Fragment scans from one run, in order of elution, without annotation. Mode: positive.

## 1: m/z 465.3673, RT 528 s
strong (>30%): 465.3690
medium (5-30%): 84.0257 127.1097 195.1485 226.9516 227.9451 308.1905 331.2511 395.3016 399.2965 400.1799 410.8043 423.3045 430.9066 463.3439
weak (<5%): 146.8431 287.1983 427.2426

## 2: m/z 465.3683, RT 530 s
strong (>30%): 465.3666
medium (5-30%): 158.9649 195.1122 203.0961 222.0904 251.1176 329.2508 331.2328 362.9310 369.1950 381.3007 388.8423 425.3369 430.9322 435.1568 447.4024 463.3569 463.5598

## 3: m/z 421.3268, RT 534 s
strong (>30%): 421.3287
medium (5-30%): 181.9586 226.9580 249.1820 284.9296 353.2635 385.9517 419.2706 419.3073
weak (<5%): 250.0341 268.1576 285.1715 291.3044 352.9045

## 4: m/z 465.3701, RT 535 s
strong (>30%): 463.3564 465.3698
medium (5-30%): 163.7957 170.8989 226.9517 264.8726 329.2438 398.3029 401.3035 405.3525 414.1877 428.2759 456.8483 460.9071 461.3131 462.3532 463.2816 463.4359

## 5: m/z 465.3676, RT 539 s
strong (>30%): 465.3712
weak (<5%): 205.1777 224.9620 226.9575 249.7256 327.2173 328.3163 339.3929 344.1689 396.3034 399.9091 401.7102 420.4408 425.2538 456.7249 462.3310 463.2541 463.3530

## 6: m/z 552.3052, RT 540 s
strong (>30%): 142.9377 511.2851
medium (5-30%): 160.9501 169.0798 277.2037 277.2349 301.2075 472.6804 477.1826 511.3389 512.2944 513.2812 514.2890 517.7794 532.0149 549.4020 549.4623 550.3799

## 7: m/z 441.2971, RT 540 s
strong (>30%): 441.3027
medium (5-30%): 109.1008 125.0270 132.0966 218.8928 294.7486 331.1823 371.1558 399.3322 425.3759 437.0106 438.2264 438.4924 438.5057 438.5147 439.2352 439.3687 439.5231

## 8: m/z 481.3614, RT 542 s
strong (>30%): 365.2797 407.2938 424.3246 441.2946 481.3596
medium (5-30%): 149.0435 229.1424 242.9252 269.0510 299.2002 323.2830 339.2606 380.3032 382.9852 407.7197 423.3248 442.2976 479.3477

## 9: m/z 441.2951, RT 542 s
strong (>30%): 441.2990
medium (5-30%): 110.1259 176.8057 178.1447 226.9524 240.9162 275.1772 277.9542 302.8156 398.9620 407.3661 408.2181 425.3560 425.3847 438.5070 438.6552 439.5087
weak (<5%): 327.2278

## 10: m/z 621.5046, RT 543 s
strong (>30%): 164.9210 260.2798 618.4789 621.5015
medium (5-30%): 179.0650 218.1777 229.2177 310.2971 349.2642 465.3783 511.2869 555.5295 567.8881 580.2757 600.5100 618.5334 619.4061 619.7116

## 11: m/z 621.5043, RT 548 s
strong (>30%): 619.4047 621.5031
medium (5-30%): 166.9123 191.1812 235.1215 282.2404 311.3209 340.3513 385.2779 541.3729 556.3964 617.0177 618.5850 618.6392 619.1454 619.3865 619.6456 619.8981

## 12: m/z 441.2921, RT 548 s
strong (>30%): 306.8979 315.1498 321.1671 324.0484 353.3593 369.2628 371.1660 371.3002 375.9050 383.8260 394.4420 427.2575 438.3040 439.5007
medium (5-30%): 357.2422 362.1227 394.8373

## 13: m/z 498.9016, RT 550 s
strong (>30%): 226.9519 362.9274
medium (5-30%): 107.0872 158.9627 193.0767 200.1651 235.8121 294.9326 320.8582 363.9208 397.2343 430.9151 432.0685 433.0123 495.8027 496.2815 496.3524 497.3646

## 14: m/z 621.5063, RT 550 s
strong (>30%): 621.5077
medium (5-30%): 310.3092 327.1735 340.3646 349.2007 353.0681 359.3978 400.2388 427.9373 507.3607 514.0804 554.0805 574.7999 577.5613 618.5246 619.2950 619.4227 619.9120

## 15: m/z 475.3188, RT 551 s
strong (>30%): 473.3150 475.3205
medium (5-30%): 110.8414 149.0022 150.9986 152.0115 155.9645 156.1509 170.0308 200.0630 203.0610 226.9529 251.1081 268.1181 360.3156 466.4094 469.2333 473.1129

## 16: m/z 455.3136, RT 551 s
strong (>30%): 109.8483 123.1137 189.8822 201.1295 252.0362 270.3159 320.8720 407.2055 414.2845 415.2939 430.9197 448.5101 452.3116 452.5085 453.5253
medium (5-30%): 217.1412

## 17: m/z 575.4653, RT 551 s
strong (>30%): 235.1374 272.1351 303.2348 573.2222 573.4006 573.4452 573.5194 573.8275 575.4650
medium (5-30%): 251.1554 282.1509 303.8972 322.6642 392.7807 404.9275 514.0900 539.3480 572.8934

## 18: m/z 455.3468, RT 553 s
strong (>30%): 453.5270 455.3413
medium (5-30%): 144.9846 201.1210 202.1384 203.1301 221.8591 223.0881 226.2503 277.1916 371.1747 413.2623 414.2683 423.8509 432.6939 452.5049 453.2645 453.3577

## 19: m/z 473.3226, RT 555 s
strong (>30%): 473.3228
medium (5-30%): 93.9423 150.0085 152.0135 200.0623 201.0585 202.0607 213.0659 217.0616 228.1909 303.1546 341.1984 390.3343 405.2712 405.3193 407.2048 409.4570 471.3187

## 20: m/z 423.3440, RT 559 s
strong (>30%): 423.3462
medium (5-30%): 147.9422 162.0475 199.1694 226.9450 252.8801 343.7141 348.2490 379.3089 380.0768 421.2302 421.3218
weak (<5%): 291.9119 334.3510 348.1042 370.4076 379.9332

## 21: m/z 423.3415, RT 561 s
strong (>30%): 134.0737 134.9995 185.0296 218.9227 382.2076 405.2930 421.1846 421.2622 421.3307
medium (5-30%): 270.9780 290.8055

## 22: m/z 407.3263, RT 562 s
strong (>30%): 407.3269
medium (5-30%): 105.1052 133.9816 187.0112 200.9974 226.9549 251.1907 273.1760 292.2124 319.2776 340.3071 392.2494 405.1768 405.3211
weak (<5%): 404.2079

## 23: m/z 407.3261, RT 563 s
strong (>30%): 407.3316
medium (5-30%): 127.0358 179.0627 200.1037 221.1748 226.9577 233.0579 252.8714 337.2041 361.0268 361.1138 367.2325 382.2656 383.2586 394.2579 405.2731 405.3650 405.4129

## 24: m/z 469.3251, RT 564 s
strong (>30%): 466.3768 469.3273
medium (5-30%): 121.0336 136.9418 274.0299 329.1682 466.2941 466.5391 466.7798 467.2530 467.3620 467.5542 467.8167
weak (<5%): 244.2459 336.9264

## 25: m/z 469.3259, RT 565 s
strong (>30%): 469.3281
medium (5-30%): 102.0082 161.0965 200.9517 226.9394 265.9554 268.9727 277.9808 282.8233 362.9309 365.8944 427.3369 465.4385 466.3724 467.2797 467.3728 467.4588 467.4933

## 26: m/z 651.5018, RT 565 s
strong (>30%): 275.0222 294.9432 332.8503 362.9371 375.2157 412.4717 501.3941 519.2247 608.0496 629.0815 648.0874 648.4085 648.5309 648.5546 648.5701 648.7576 649.4420 649.5505

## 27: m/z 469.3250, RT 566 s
strong (>30%): 469.3275
medium (5-30%): 162.1311 200.9486 207.2007 226.9452 252.2381 298.3295 313.9431 333.2675 357.7657 362.9417 373.9863 434.1892 466.2669 466.5330 467.2903 467.3591 467.3875

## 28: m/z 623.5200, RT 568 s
strong (>30%): 620.5234 623.5284
medium (5-30%): 123.0673 158.9662 224.2400 306.9023 340.3539 343.1465 352.9077 354.8996 404.8994 435.2022 481.3520 490.2218 594.4241 619.9149 620.0833 621.5010

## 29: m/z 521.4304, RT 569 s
strong (>30%): 521.4318
medium (5-30%): 226.8497 227.2276 245.1206 249.1799 257.8583 262.2586 336.0610 386.8554 388.8387 392.2803 411.2119 449.0081 456.8356 515.0793 518.3603 519.3748 519.4158

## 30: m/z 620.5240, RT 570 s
strong (>30%): 216.9186 226.9503 250.2418 268.2716 311.2877 418.0447 484.9618 556.3563 601.7259 605.4127 610.9246 616.9311 617.4393 618.4514 618.5091 618.6378 618.7665 620.5185

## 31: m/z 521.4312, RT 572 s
strong (>30%): 385.3013 519.3223 519.3797 521.4280
medium (5-30%): 97.1055 225.1891 249.9272 250.2545 251.1842 257.1398 264.2674 338.8398 382.2812 383.3053 455.3396 487.4987 489.2932 518.3777

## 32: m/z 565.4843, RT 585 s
strong (>30%): 226.9524 362.9324 430.9121 562.4543 563.3796 565.4780
medium (5-30%): 158.9618 245.0149 281.2937 282.2886 283.2906 431.9218 479.0110 480.6634 498.3825 562.5720 563.4623 563.9076

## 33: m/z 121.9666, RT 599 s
strong (>30%): 93.0516 108.0847 121.9671
medium (5-30%): 103.9555 105.9507

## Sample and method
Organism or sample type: Homo sapiens
MS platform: maXis
Preparation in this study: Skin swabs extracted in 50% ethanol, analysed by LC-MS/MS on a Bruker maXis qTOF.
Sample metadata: material: facial skin swab; time: day 6
Title: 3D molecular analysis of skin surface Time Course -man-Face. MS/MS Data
